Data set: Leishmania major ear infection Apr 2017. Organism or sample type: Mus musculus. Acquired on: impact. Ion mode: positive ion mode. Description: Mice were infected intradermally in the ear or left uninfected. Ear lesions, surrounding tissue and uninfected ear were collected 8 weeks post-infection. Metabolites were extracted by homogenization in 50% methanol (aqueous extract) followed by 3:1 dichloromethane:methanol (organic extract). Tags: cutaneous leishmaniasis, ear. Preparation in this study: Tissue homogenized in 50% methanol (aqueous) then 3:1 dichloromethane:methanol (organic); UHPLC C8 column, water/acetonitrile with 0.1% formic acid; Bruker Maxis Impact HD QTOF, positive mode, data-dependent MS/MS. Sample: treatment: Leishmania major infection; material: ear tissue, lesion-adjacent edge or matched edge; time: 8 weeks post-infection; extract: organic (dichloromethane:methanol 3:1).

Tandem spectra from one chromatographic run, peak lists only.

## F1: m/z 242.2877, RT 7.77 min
{"mz_array": [95.0230, 100.1177, 111.0423, 113.0228, 129.0336, 129.0511, 135.0536, 145.0470, 147.0411, 242.2887], "intensity_array": [6, 8, 9, 9, 13, 5, 8, 20, 8, 100]}

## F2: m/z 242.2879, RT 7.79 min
{"mz_array": [80.0555, 95.0092, 121.0233, 129.0521, 129.0721, 145.0453, 161.0995, 213.1232, 242.2879], "intensity_array": [9, 8, 12, 7, 9, 8, 7, 9, 100]}

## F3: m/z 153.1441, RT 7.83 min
{"mz_array": [81.0523, 96.0887, 106.0724, 111.0943, 123.0983, 125.1122, 153.1458], "intensity_array": [6, 11, 6, 12, 13, 9, 100]}

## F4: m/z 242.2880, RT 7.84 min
{"mz_array": [93.0452, 95.0152, 129.0513, 145.0438, 182.0836, 185.0693, 242.2908], "intensity_array": [11, 10, 40, 6, 9, 5, 100]}

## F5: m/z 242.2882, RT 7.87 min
{"mz_array": [83.0908, 113.0213, 119.0563, 131.0374, 133.0286, 145.0450, 160.0938, 201.1048, 223.1570, 242.2907], "intensity_array": [5, 7, 6, 6, 7, 7, 8, 7, 5, 100]}

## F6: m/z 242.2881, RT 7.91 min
{"mz_array": [85.1136, 114.0220, 115.1400, 118.0458, 129.0569, 131.0496, 133.0256, 162.0766, 174.1012, 175.0395, 242.2893], "intensity_array": [23, 15, 8, 10, 6, 6, 9, 8, 8, 7, 100]}

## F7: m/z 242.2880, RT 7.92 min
{"mz_array": [75.0341, 95.0098, 102.0594, 107.0675, 111.0469, 115.0228, 129.0525, 130.0554, 156.1401, 213.1131, 227.1225, 242.2902], "intensity_array": [10, 8, 10, 11, 10, 12, 18, 10, 7, 14, 6, 100]}

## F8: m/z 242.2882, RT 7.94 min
{"mz_array": [85.1076, 113.0212, 114.1331, 116.0603, 129.0449, 143.0753, 146.0432, 160.0985, 176.0853, 207.1328, 242.2876], "intensity_array": [7, 6, 7, 7, 8, 8, 7, 11, 8, 7, 100]}

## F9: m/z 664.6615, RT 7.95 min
{"mz_array": [79.0629, 81.0643, 81.0772, 82.0732, 86.1118, 87.0498, 93.0775, 96.0892, 107.0926, 238.2591, 250.2572, 251.2618, 252.2619, 264.2696, 268.2654, 510.5714, 646.6578], "intensity_array": [5, 5, 8, 14, 4, 7, 5, 8, 3, 8, 100, 29, 5, 17, 7, 4, 5]}

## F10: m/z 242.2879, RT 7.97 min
{"mz_array": [79.0287, 85.1110, 105.0810, 112.0359, 114.0233, 129.0525, 130.0599, 138.1008, 144.0859, 145.0487, 186.1170, 193.0749, 207.1334, 227.1407, 242.2886], "intensity_array": [4, 7, 8, 4, 5, 14, 7, 4, 7, 9, 6, 7, 4, 6, 100]}

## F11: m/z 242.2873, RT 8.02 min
{"mz_array": [95.0212, 111.0444, 113.0254, 129.0517, 135.1225, 175.0737, 219.0981, 242.2874], "intensity_array": [5, 5, 6, 12, 5, 6, 4, 100]}

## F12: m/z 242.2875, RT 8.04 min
{"mz_array": [77.0138, 85.1070, 95.0116, 113.0233, 115.0202, 121.0486, 122.1019, 124.0918, 129.0554, 130.0596, 131.0306, 133.0284, 145.0461, 147.0292, 151.0248, 156.0775, 160.0896, 162.0703, 172.0778, 194.0586, 203.0891, 225.1423, 242.2906], "intensity_array": [11, 27, 20, 7, 9, 10, 11, 11, 48, 7, 12, 17, 18, 14, 12, 10, 11, 12, 8, 8, 9, 6, 100]}

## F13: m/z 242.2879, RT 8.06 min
{"mz_array": [77.0131, 84.0900, 85.1073, 102.0252, 106.0753, 113.0289, 127.0360, 129.0577, 184.9080, 208.1339, 209.1410, 242.2860], "intensity_array": [6, 6, 16, 10, 7, 5, 5, 8, 3, 4, 5, 100]}

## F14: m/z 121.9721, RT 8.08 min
{"mz_array": [80.0590, 82.9483, 83.0677, 95.0647, 105.0745, 106.0725, 107.0805], "intensity_array": [71, 29, 60, 31, 31, 100, 40]}

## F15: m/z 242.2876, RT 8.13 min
{"mz_array": [95.0112, 113.0221, 123.0837, 126.1255, 129.0535, 131.0291, 145.0484, 203.0963, 205.1798, 207.8130, 223.1153, 223.1673, 242.2866], "intensity_array": [7, 3, 6, 8, 17, 5, 5, 5, 8, 3, 5, 7, 100]}

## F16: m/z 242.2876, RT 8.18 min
{"mz_array": [97.0190, 111.0445, 115.0208, 119.0889, 129.0515, 133.0246, 145.0510, 146.1000, 147.0447, 200.1169, 202.1154, 226.1100, 242.2874], "intensity_array": [7, 8, 9, 8, 14, 8, 6, 7, 29, 7, 12, 7, 100]}

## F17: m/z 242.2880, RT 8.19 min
{"mz_array": [85.1105, 113.0243, 129.0514, 130.0513, 131.0286, 161.0521, 223.1653, 240.2288, 242.2894], "intensity_array": [8, 17, 5, 6, 5, 6, 6, 11, 100]}

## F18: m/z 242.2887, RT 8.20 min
{"mz_array": [107.0641, 113.0215, 129.0541, 154.9328, 159.0956, 223.1631, 223.7944, 226.1404, 242.2885], "intensity_array": [7, 14, 7, 9, 5, 7, 3, 4, 100]}

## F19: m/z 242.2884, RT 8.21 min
{"mz_array": [77.0108, 115.0197, 130.0546, 133.1122, 147.0372, 148.0530, 160.0926, 199.2304, 212.1250, 223.1250, 223.1679, 227.1386, 242.2890], "intensity_array": [15, 9, 12, 13, 19, 17, 9, 9, 13, 10, 9, 7, 100]}

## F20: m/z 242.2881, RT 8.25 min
{"mz_array": [95.0121, 111.0446, 129.0528, 136.0853, 155.0682, 242.2882], "intensity_array": [6, 5, 20, 7, 5, 100]}

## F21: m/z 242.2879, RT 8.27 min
{"mz_array": [94.0537, 111.0436, 113.0227, 114.0240, 129.0535, 130.0505, 133.0287, 145.0485, 146.0535, 147.0436, 160.0889, 184.1033, 190.0989, 242.2863], "intensity_array": [8, 7, 8, 7, 35, 14, 9, 6, 8, 5, 12, 10, 5, 100]}

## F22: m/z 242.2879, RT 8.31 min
{"mz_array": [86.1119, 113.0195, 124.1139, 129.0546, 145.0484, 195.1130, 201.1195, 223.1654, 224.1070, 228.1069, 242.2871], "intensity_array": [10, 9, 5, 39, 5, 6, 6, 7, 4, 5, 100]}

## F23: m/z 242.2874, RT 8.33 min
{"mz_array": [85.1075, 111.0437, 113.0200, 119.0305, 128.0827, 129.0538, 130.0605, 131.0305, 145.0540, 147.0433, 147.0940, 153.0367, 154.0701, 161.0523, 199.1068, 223.1700, 242.2870], "intensity_array": [13, 15, 8, 12, 13, 37, 10, 10, 15, 21, 11, 5, 9, 12, 12, 8, 100]}

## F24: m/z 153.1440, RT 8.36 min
{"mz_array": [108.0875, 111.0963, 124.0936, 153.1430], "intensity_array": [11, 7, 4, 100]}

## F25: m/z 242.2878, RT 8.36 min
{"mz_array": [95.0560, 123.0840, 129.0300, 129.0532, 130.0539, 204.0994, 226.2182, 240.2844, 242.2901], "intensity_array": [7, 6, 5, 17, 7, 5, 6, 5, 100]}

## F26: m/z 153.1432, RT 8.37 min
{"mz_array": [95.0654, 98.0872, 110.0890, 117.0810, 133.0772, 153.1438], "intensity_array": [5, 14, 16, 15, 14, 100]}

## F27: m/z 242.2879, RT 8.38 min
{"mz_array": [78.0162, 85.1083, 95.0112, 111.0474, 113.0225, 129.0509, 131.0259, 145.0478, 200.1216, 202.1046, 222.9007, 226.1297, 242.2853], "intensity_array": [9, 9, 13, 11, 20, 28, 10, 8, 7, 13, 13, 5, 100]}

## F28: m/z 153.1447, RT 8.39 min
{"mz_array": [95.0698, 96.0657, 110.0413, 121.0965, 123.0752, 153.1446], "intensity_array": [9, 12, 8, 11, 11, 100]}

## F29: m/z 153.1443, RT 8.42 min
{"mz_array": [92.0564, 98.0905, 125.1143, 153.1464], "intensity_array": [11, 11, 19, 100]}

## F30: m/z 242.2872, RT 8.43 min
{"mz_array": [85.1079, 104.0186, 107.0777, 113.0238, 115.0210, 129.0539, 145.0450, 167.0665, 203.1393, 242.2867], "intensity_array": [8, 9, 10, 15, 10, 10, 9, 12, 12, 100]}

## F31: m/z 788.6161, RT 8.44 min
{"mz_array": [86.1041, 125.0060, 184.0778, 185.0812], "intensity_array": [21, 20, 100, 6]}

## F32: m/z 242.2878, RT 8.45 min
{"mz_array": [80.0124, 111.0442, 113.0237, 114.0247, 116.0676, 129.0536, 131.0350, 133.0301, 141.1670, 186.0878, 242.2887], "intensity_array": [13, 13, 9, 11, 6, 24, 11, 10, 9, 12, 100]}

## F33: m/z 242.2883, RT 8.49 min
{"mz_array": [85.1075, 95.0218, 113.0238, 124.1155, 129.0507, 145.0476, 147.0453, 152.1116, 182.1146, 185.0587, 242.2892], "intensity_array": [6, 13, 8, 6, 8, 16, 5, 7, 7, 8, 100]}

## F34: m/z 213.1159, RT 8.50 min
{"mz_array": [77.0404, 94.0754, 95.0569, 105.0535, 117.0621, 119.0676, 129.0482, 130.0479, 144.0879, 145.0480, 145.0851, 146.0838, 173.1014, 213.1191], "intensity_array": [10, 15, 7, 13, 12, 14, 8, 11, 11, 10, 9, 15, 13, 100]}

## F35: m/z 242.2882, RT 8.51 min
{"mz_array": [77.0134, 81.0107, 85.0999, 111.0401, 113.0230, 123.0876, 129.0514, 129.1400, 198.1144, 242.2893], "intensity_array": [10, 8, 8, 18, 12, 10, 12, 5, 9, 100]}

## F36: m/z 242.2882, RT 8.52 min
{"mz_array": [78.0160, 113.0236, 127.0345, 129.0316, 129.0531, 146.0582, 147.0420, 190.1115, 199.1082, 223.1669, 225.1441, 242.2877], "intensity_array": [9, 10, 13, 8, 18, 9, 9, 8, 7, 6, 14, 100]}

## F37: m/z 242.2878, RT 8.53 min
{"mz_array": [103.9898, 107.0373, 129.0506, 131.0319, 137.0562, 145.0461, 155.0511, 159.0948, 193.8063, 224.1642, 227.1196, 227.1324, 242.2891], "intensity_array": [7, 7, 12, 8, 7, 6, 7, 7, 5, 6, 4, 4, 100]}

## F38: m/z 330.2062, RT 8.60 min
{"mz_array": [81.0653, 83.0670, 84.0510, 84.0666, 91.0614, 97.0109, 100.1191, 107.0655, 107.0924, 108.0210, 108.0691, 109.0955, 121.0433, 124.0932, 125.0665, 125.0956, 137.1045, 148.0918, 149.0929, 165.1186, 172.0983, 173.0937, 179.1358, 189.1238, 201.0946, 201.1153, 222.1157, 231.1327], "intensity_array": [5, 81, 12, 7, 54, 5, 4, 29, 4, 5, 13, 4, 5, 100, 4, 5, 4, 40, 8, 21, 7, 4, 4, 9, 5, 3, 4, 6]}

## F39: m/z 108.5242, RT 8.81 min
{"mz_array": [74.9442, 75.0060, 84.0099, 88.0111, 88.0917, 92.9542, 97.0167, 97.9595, 98.0140, 102.9610, 106.0218], "intensity_array": [8, 29, 10, 24, 11, 6, 100, 4, 21, 12, 81]}

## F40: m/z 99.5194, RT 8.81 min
{"mz_array": [88.0116, 92.9568, 95.0954, 97.0170, 97.1110, 98.0148], "intensity_array": [45, 10, 8, 100, 10, 32]}

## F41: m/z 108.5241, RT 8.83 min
{"mz_array": [75.0065, 79.0057, 79.0243, 84.0084, 84.9684, 87.0109, 88.0127, 92.9548, 93.0130, 96.1132, 97.0171, 98.0180, 106.0229], "intensity_array": [32, 10, 12, 25, 5, 10, 59, 9, 11, 13, 100, 21, 91]}

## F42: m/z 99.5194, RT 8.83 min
{"mz_array": [74.9455, 79.0047, 87.9872, 88.0120, 88.0293, 89.0094, 92.9542, 97.0171, 98.0158], "intensity_array": [10, 5, 7, 15, 4, 11, 4, 100, 20]}

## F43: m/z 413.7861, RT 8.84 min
{"mz_array": [83.0925, 86.1040, 95.0931, 98.9905, 118.9271, 125.0053, 128.9923, 136.9369, 147.0010, 154.9468, 158.9370, 163.0205, 172.9572, 180.9627, 184.0766, 190.9645, 198.9746, 216.9848, 228.9826, 331.2155, 337.2058, 338.2091, 339.2220, 340.2258, 341.2378, 355.2038, 357.2328, 359.2491], "intensity_array": [12, 60, 18, 32, 14, 50, 15, 14, 15, 26, 10, 30, 34, 18, 27, 15, 10, 16, 12, 12, 60, 12, 100, 17, 16, 10, 44, 14]}

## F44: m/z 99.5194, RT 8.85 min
{"mz_array": [74.9462, 79.0066, 79.0247, 88.0104, 88.0317, 89.0060, 92.9572, 93.0083, 97.0165, 98.0142], "intensity_array": [11, 15, 7, 46, 14, 12, 20, 9, 100, 32]}

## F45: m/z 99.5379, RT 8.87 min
{"mz_array": [74.9443, 76.9388, 79.0057, 87.9052, 88.0114, 88.0281, 89.0092, 90.9538, 92.9549, 93.9678, 97.0165, 97.1284, 98.0164], "intensity_array": [8, 6, 3, 5, 28, 4, 10, 7, 8, 3, 100, 4, 10]}

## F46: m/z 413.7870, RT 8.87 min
{"mz_array": [84.9699, 86.1046, 97.9752, 98.9884, 104.1139, 125.0047, 136.9383, 147.0053, 154.9463, 162.9503, 163.0193, 172.9560, 180.9625, 181.0315, 184.0822, 190.9675, 198.9730, 216.9827, 313.2071, 321.2140, 337.2079, 339.2219, 340.2253, 341.2420, 357.2332, 358.2357, 359.2523, 360.2606], "intensity_array": [10, 96, 11, 17, 15, 35, 27, 15, 29, 11, 21, 33, 17, 12, 24, 16, 14, 36, 13, 29, 58, 100, 24, 26, 30, 13, 20, 12]}

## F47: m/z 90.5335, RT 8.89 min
{"mz_array": [79.0306, 81.0205, 86.9961, 87.0114, 88.0146, 88.0319], "intensity_array": [42, 23, 33, 100, 31, 31]}

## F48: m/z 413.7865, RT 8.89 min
{"mz_array": [79.0619, 86.1038, 95.0929, 97.9773, 98.9902, 125.0056, 128.9907, 136.9350, 147.0023, 154.9455, 163.0186, 165.0095, 172.9567, 180.9628, 184.0809, 189.0463, 190.9650, 198.9729, 321.2069, 331.2183, 337.2064, 338.2145, 339.2226, 340.2246, 341.2390, 355.2085, 357.2315, 359.2497], "intensity_array": [10, 100, 13, 11, 25, 45, 9, 17, 17, 30, 17, 11, 41, 15, 14, 9, 31, 21, 14, 15, 30, 13, 62, 16, 15, 11, 17, 16]}

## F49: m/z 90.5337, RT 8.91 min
{"mz_array": [77.0189, 85.0091, 85.9480, 88.0318], "intensity_array": [88, 37, 31, 100]}

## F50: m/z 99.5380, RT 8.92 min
{"mz_array": [77.0258, 78.0066, 79.0068, 79.0251, 83.0034, 86.0253, 86.9839, 87.0114, 87.0986, 88.0130, 88.0317, 89.0121, 90.9555, 92.9531, 93.0047, 93.0164, 93.9606, 94.9524, 96.0162, 97.0171, 98.0157], "intensity_array": [8, 12, 7, 10, 5, 7, 13, 15, 8, 11, 8, 12, 20, 6, 9, 9, 7, 13, 47, 100, 16]}

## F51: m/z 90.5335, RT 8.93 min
{"mz_array": [76.9887, 77.0248, 77.9502, 78.0056, 79.0263, 81.9453, 87.0105, 88.0110, 88.0305], "intensity_array": [13, 27, 33, 21, 100, 22, 78, 29, 79]}
